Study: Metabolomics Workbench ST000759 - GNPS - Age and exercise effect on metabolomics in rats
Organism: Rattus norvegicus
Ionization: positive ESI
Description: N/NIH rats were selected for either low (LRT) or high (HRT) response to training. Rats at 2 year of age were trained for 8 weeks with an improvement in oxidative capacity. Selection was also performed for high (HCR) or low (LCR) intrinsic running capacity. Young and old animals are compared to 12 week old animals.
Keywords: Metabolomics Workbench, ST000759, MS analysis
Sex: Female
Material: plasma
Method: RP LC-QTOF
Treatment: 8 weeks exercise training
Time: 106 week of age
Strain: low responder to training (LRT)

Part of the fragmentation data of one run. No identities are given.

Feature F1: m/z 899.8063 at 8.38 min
- 882.737 | 34;
- 882.682 | 64;
- 864.685 | 39;
- 847.669 | 35;
- 841.713 | 355;
- 840.603 | 112;
- 840.573 | 91;
- 839.686 | 999;
- 838.703 | 64;
- 838.665 | 53;
- 837.683 | 148;
- 816.688 | 37;
- 812.705 | 71;
- 812.612 | 722;
- 811.595 | 64;
- 794.683 | 108;
- 780.614 | 98;
- 780.584 | 46;
- 778.620 | 30;
- 716.612 | 63;
- 671.625 | 35;
- 656.620 | 44;
- 632.631 | 37;
- 626.434 | 36;
- 602.510 | 34;
- 600.420 | 35;
- 542.323 | 35;
- 184.071 | 90

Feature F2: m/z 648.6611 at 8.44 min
- 630.618 | 999;
- 612.609 | 153;
- 600.606 | 39;
- 282.279 | 79;
- 264.268 | 429;
- 252.267 | 49

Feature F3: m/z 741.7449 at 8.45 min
- 741.740 | 999;
- 696.649 | 298;
- 676.604 | 34;
- 654.643 | 248;
- 632.633 | 211;
- 468.383 | 167;
- 468.368 | 28;
- 467.386 | 84;
- 467.363 | 63;
- 454.357 | 28;
- 442.376 | 54;
- 351.338 | 36;
- 283.281 | 33;
- 282.276 | 81;
- 88.111 | 167;
- 59.060 | 30

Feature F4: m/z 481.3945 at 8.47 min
- 481.399 | 999;
- 421.311 | 89;
- 413.283 | 59;
- 394.224 | 229;
- 373.980 | 84;
- 256.998 | 92;
- 89.119 | 280;
- 88.113 | 586;
- 67.055 | 35;
- 59.064 | 44

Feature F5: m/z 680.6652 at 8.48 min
- 680.663 | 484;
- 663.451 | 999;
- 662.652 | 42;
- 645.550 | 28;
- 607.395 | 255;
- 604.603 | 25;
- 551.329 | 157;
- 495.266 | 113;
- 439.203 | 45;
- 59.063 | 34

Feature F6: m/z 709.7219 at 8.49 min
- 709.712 | 999;
- 692.613 | 18;
- 691.670 | 9;
- 691.632 | 20;
- 664.442 | 55;
- 663.457 | 13;
- 663.421 | 22;
- 650.623 | 9;
- 633.640 | 13;
- 632.624 | 13;
- 622.614 | 53;
- 608.411 | 13;
- 608.368 | 21;
- 604.602 | 133;
- 551.339 | 12;
- 496.267 | 27;
- 453.338 | 7;
- 430.378 | 11;
- 413.270 | 10;
- 341.235 | 6;
- 324.320 | 12;
- 264.272 | 11;
- 184.073 | 9;
- 167.116 | 9;
- 88.114 | 198;
- 59.062 | 33

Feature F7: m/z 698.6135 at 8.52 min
- 698.604 | 999;
- 680.649 | 38;
- 680.590 | 16;
- 663.565 | 102;
- 662.633 | 17;
- 369.351 | 750;
- 295.223 | 68;
- 287.263 | 16;
- 273.261 | 18;
- 233.225 | 19;
- 161.133 | 23;
- 149.133 | 17;
- 147.114 | 30

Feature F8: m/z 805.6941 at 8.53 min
- 788.642 | 310;
- 759.608 | 36;
- 746.485 | 390;
- 745.598 | 168;
- 745.529 | 35;
- 692.567 | 68;
- 667.476 | 65;
- 622.482 | 416;
- 459.300 | 107;
- 415.329 | 40;
- 415.274 | 694;
- 414.267 | 999;
- 413.268 | 809;
- 403.269 | 26;
- 403.243 | 26;
- 370.359 | 25;
- 347.169 | 36;
- 186.078 | 27;
- 185.085 | 53;
- 185.074 | 26;
- 184.074 | 236;
- 159.079 | 65;
- 100.114 | 45;
- 59.063 | 30

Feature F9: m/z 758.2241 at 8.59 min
- 758.222 | 999;
- 503.107 | 112;
- 475.007 | 5;
- 429.088 | 78;
- 415.036 | 49;
- 355.070 | 46;
- 341.017 | 66;
- 326.966 | 14;
- 295.101 | 7;
- 281.051 | 153;
- 267.000 | 8;
- 221.085 | 30;
- 207.032 | 13;
- 184.073 | 34;
- 147.065 | 15

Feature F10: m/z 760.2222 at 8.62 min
- 760.220 | 999;
- 758.143 | 7;
- 743.200 | 8;
- 658.608 | 15;
- 505.105 | 88;
- 504.100 | 23;
- 503.103 | 27;
- 431.089 | 37;
- 430.085 | 11;
- 429.087 | 25;
- 417.040 | 24;
- 416.032 | 9;
- 415.032 | 20;
- 357.071 | 25;
- 356.070 | 13;
- 355.071 | 22;
- 343.017 | 26;
- 342.010 | 14;
- 341.021 | 30;
- 283.049 | 42;
- 282.050 | 28;
- 281.050 | 68;
- 223.084 | 10;
- 222.080 | 7;
- 221.080 | 13;
- 207.033 | 12;
- 184.073 | 114;
- 147.065 | 11

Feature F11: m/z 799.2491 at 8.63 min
- 799.245 | 999;
- 790.174 | 71;
- 782.547 | 110;
- 781.580 | 35;
- 781.557 | 35;
- 769.153 | 174;
- 760.607 | 69;
- 739.617 | 51;
- 739.575 | 154;
- 739.465 | 68;
- 739.319 | 68;
- 739.200 | 119;
- 716.646 | 34;
- 659.615 | 242;
- 658.597 | 48;
- 392.286 | 678;
- 391.285 | 761;
- 279.154 | 47;
- 262.153 | 31;
- 261.138 | 38;
- 185.088 | 26;
- 184.072 | 202;
- 168.036 | 65;
- 167.032 | 83;
- 150.026 | 62;
- 149.024 | 272;
- 113.136 | 25;
- 59.063 | 109

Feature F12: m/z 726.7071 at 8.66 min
- 691.529 | 77;
- 668.661 | 45;
- 658.608 | 36;
- 650.626 | 38;
- 621.635 | 42;
- 619.618 | 56;
- 467.382 | 47;
- 371.361 | 61;
- 370.353 | 49;
- 358.210 | 44;
- 357.205 | 66;
- 335.125 | 39;
- 235.093 | 43;
- 89.116 | 56;
- 88.113 | 999;
- 59.063 | 240

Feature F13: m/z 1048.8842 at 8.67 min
- 1048.888 | 581;
- 658.611 | 999;
- 413.268 | 113

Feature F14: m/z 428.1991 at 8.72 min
- 428.205 | 354;
- 356.866 | 192;
- 341.219 | 150;
- 338.862 | 225;
- 327.091 | 110;
- 289.895 | 104;
- 261.939 | 99;
- 185.120 | 41;
- 102.128 | 999;
- 100.112 | 41;
- 88.115 | 991;
- 74.104 | 35

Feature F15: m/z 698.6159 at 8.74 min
- 681.590 | 65;
- 680.634 | 58;
- 663.575 | 79;
- 645.566 | 42;
- 634.651 | 122;
- 371.358 | 117;
- 370.356 | 117;
- 369.353 | 999;
- 367.334 | 31;
- 311.220 | 26;
- 257.224 | 25;
- 175.148 | 25;
- 161.131 | 33;
- 147.116 | 26

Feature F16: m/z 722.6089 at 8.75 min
- 722.615 | 501;
- 705.579 | 45;
- 705.503 | 230;
- 687.575 | 60;
- 635.544 | 47;
- 371.358 | 22;
- 370.357 | 39;
- 369.351 | 999;
- 337.234 | 27;
- 319.226 | 30;
- 301.216 | 32;
- 243.211 | 29;
- 161.133 | 22;
- 147.116 | 22

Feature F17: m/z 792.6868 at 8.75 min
- 792.682 | 999;
- 732.653 | 9;
- 609.553 | 22;
- 607.569 | 12;
- 603.544 | 17;
- 385.289 | 10;
- 385.272 | 35;
- 310.309 | 60;
- 184.073 | 18;
- 88.113 | 230

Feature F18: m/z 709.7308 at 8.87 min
- 651.650 | 73;
- 650.643 | 254;
- 633.637 | 291;
- 632.634 | 603;
- 614.619 | 44;
- 264.268 | 192;
- 60.066 | 69;
- 59.063 | 999

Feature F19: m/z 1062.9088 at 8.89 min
- 1062.903 | 551;
- 672.627 | 999;
- 413.267 | 116

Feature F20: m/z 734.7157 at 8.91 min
- 734.712 | 999;
- 717.623 | 31;
- 716.659 | 26;
- 674.620 | 51;
- 674.542 | 20;
- 647.470 | 30;
- 635.671 | 34;
- 633.644 | 122;
- 633.616 | 21;
- 615.622 | 53;
- 609.265 | 52;
- 601.523 | 33;
- 573.489 | 71;
- 573.471 | 30;
- 549.347 | 38;
- 463.375 | 77;
- 439.373 | 20;
- 437.396 | 24;
- 437.357 | 168;
- 435.350 | 41;
- 385.008 | 23;
- 383.369 | 70;
- 370.353 | 25;
- 343.253 | 25;
- 337.265 | 18;
- 184.073 | 278;
- 88.112 | 82;
- 59.063 | 64

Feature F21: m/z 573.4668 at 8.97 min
- 573.471 | 999;
- 556.424 | 23;
- 555.571 | 54;
- 538.485 | 32;
- 513.247 | 22;
- 513.216 | 21;
- 513.172 | 7;
- 453.185 | 26;
- 415.275 | 15;
- 412.348 | 10;
- 384.327 | 8;
- 88.113 | 9;
- 59.063 | 141

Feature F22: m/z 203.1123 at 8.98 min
- 203.113 | 384;
- 186.114 | 76;
- 174.121 | 42;
- 162.005 | 40;
- 161.975 | 60;
- 161.098 | 90;
- 161.069 | 50;
- 143.055 | 999;
- 143.026 | 57;
- 142.976 | 38;
- 142.038 | 28;
- 102.128 | 123;
- 102.092 | 155;
- 101.954 | 99;
- 101.009 | 602;
- 82.999 | 699;
- 77.038 | 21

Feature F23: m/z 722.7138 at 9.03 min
- 722.712 | 999;
- 705.622 | 10;
- 705.591 | 8;
- 705.492 | 21;
- 704.693 | 46;
- 687.623 | 45;
- 686.674 | 8;
- 646.652 | 37;
- 607.565 | 10;
- 581.548 | 11;
- 575.508 | 27;
- 547.479 | 6;
- 477.400 | 7;
- 463.379 | 7;
- 451.383 | 11;
- 449.364 | 18;
- 425.400 | 8;
- 425.361 | 22;
- 424.385 | 8;
- 423.378 | 10;
- 423.345 | 9;
- 371.365 | 7;
- 370.357 | 16;
- 369.352 | 24;
- 305.243 | 6;
- 264.270 | 7;
- 88.113 | 7;
- 59.063 | 75

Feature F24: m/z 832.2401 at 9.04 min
- 832.238 | 999;
- 815.230 | 8;
- 773.507 | 36;
- 649.520 | 35;
- 577.131 | 18;
- 503.105 | 32;
- 489.056 | 8;
- 429.092 | 33;
- 415.035 | 21;
- 400.982 | 8;
- 355.069 | 222;
- 341.020 | 19;
- 326.961 | 7;
- 295.106 | 7;
- 281.051 | 68;
- 267.000 | 12;
- 221.084 | 33;
- 207.031 | 8;
- 184.072 | 14;
- 147.066 | 8

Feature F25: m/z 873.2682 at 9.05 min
- 873.269 | 999;
- 855.724 | 27;
- 852.703 | 6;
- 786.610 | 36;
- 786.581 | 19;
- 783.316 | 9;
- 184.073 | 110;
- 125.000 | 10;
- 59.063 | 47

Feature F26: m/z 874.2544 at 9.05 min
- 839.509 | 120;
- 838.678 | 120;
- 787.627 | 175;
- 787.602 | 194;
- 786.602 | 999;
- 749.469 | 142;
- 576.529 | 75;
- 185.079 | 56;
- 184.071 | 659;
- 124.996 | 35;
- 59.065 | 376

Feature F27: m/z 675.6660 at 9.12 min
- 675.667 | 112;
- 658.637 | 29;
- 640.629 | 999;
- 360.353 | 245

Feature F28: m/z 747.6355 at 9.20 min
- 747.641 | 999;
- 711.557 | 6;
- 687.631 | 60;
- 687.580 | 6;
- 681.632 | 122;
- 680.627 | 9;
- 646.600 | 6;
- 641.640 | 19;
- 641.626 | 6;
- 641.604 | 9;
- 640.627 | 28;
- 431.284 | 12;
- 413.279 | 17;
- 186.981 | 6;
- 184.073 | 8;
- 102.126 | 23;
- 90.092 | 9;
- 90.055 | 13;
- 89.115 | 68;
- 88.113 | 269;
- 88.078 | 20;
- 59.063 | 36

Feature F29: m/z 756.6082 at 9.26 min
- 756.608 | 999;
- 696.587 | 325;
- 636.547 | 12;
- 416.311 | 7;
- 397.293 | 21;
- 337.243 | 168;
- 184.073 | 17;
- 100.113 | 12

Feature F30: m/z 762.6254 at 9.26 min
- 702.604 | 55;
- 680.622 | 999;
- 573.488 | 36;
- 491.410 | 31;
- 465.394 | 62;
- 463.378 | 30;
- 343.261 | 25;
- 184.072 | 164
